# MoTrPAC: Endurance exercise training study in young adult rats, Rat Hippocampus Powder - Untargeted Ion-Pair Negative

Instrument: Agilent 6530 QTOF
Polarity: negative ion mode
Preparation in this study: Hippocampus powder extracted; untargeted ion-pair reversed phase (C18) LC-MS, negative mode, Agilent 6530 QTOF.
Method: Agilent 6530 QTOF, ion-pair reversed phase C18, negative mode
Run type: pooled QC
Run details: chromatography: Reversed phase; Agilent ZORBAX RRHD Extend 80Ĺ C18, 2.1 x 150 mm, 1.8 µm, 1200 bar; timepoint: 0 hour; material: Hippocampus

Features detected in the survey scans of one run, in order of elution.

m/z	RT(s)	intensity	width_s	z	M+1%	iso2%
494.214	928	3.6e3	5	1	34	-
497.188	928	2.7e3	6	-	-	-
821.434	928	2.6e3	8	1	69	-
573.242	928	1.5e3	4	-	-	-
907.544	928	1.5e3	9	-	-	-
552.331	928	1.5e3	6	-	-	-
762.435	928	1.4e3	4	-	-	-
930.582	928	1.2e3	9	-	-	-
931.584	928	1.2e3	6	-	-	-
509.145	928	1.2e3	5	-	-	-
984.150	929	4.0e3	7	1	36	20
491.239	929	3.4e3	5	-	-	-
297.153	929	1.9e3	7	-	-	-
667.354	929	1.3e3	19	-	-	-
571.338	929	1.2e3	10	-	-	-
576.216	929	1.2e3	5	-	-	-
491.323	929	1.0e3	20	-	-	-
769.275	930	4.3e3	6	1	34	-
854.254	930	3.2e3	5	1	36	-
633.352	930	3.0e3	9	-	-	-
681.324	930	2.9e3	5	-	-	-
725.324	930	2.2e3	7	-	-	-
681.369	930	1.7e3	10	-	-	-
1120.671	930	1.6e3	5	-	-	-
654.365	930	1.4e3	10	-	-	-
678.399	930	1.4e3	14	-	-	-
788.614	930	1.1e3	15	-	-	-
579.191	930	1.1e3	6	-	-	-
939.230	931	2.4e3	5	-	-	-
608.323	931	1.8e3	6	-	-	-
1024.208	931	1.8e3	6	-	-	-
1109.184	931	1.7e3	6	-	-	-
537.320	931	1.6e3	13	-	-	-
483.301	931	1.0e3	8	-	-	-
521.261	932	4.6e3	6	1	31	-
776.194	932	2.4e3	5	-	-	-
579.439	932	2.0e3	7	-	-	-
738.430	932	1.4e3	6	-	-	-
743.446	932	1.3e3	10	-	-	-
736.410	932	1.1e3	5	-	-	-
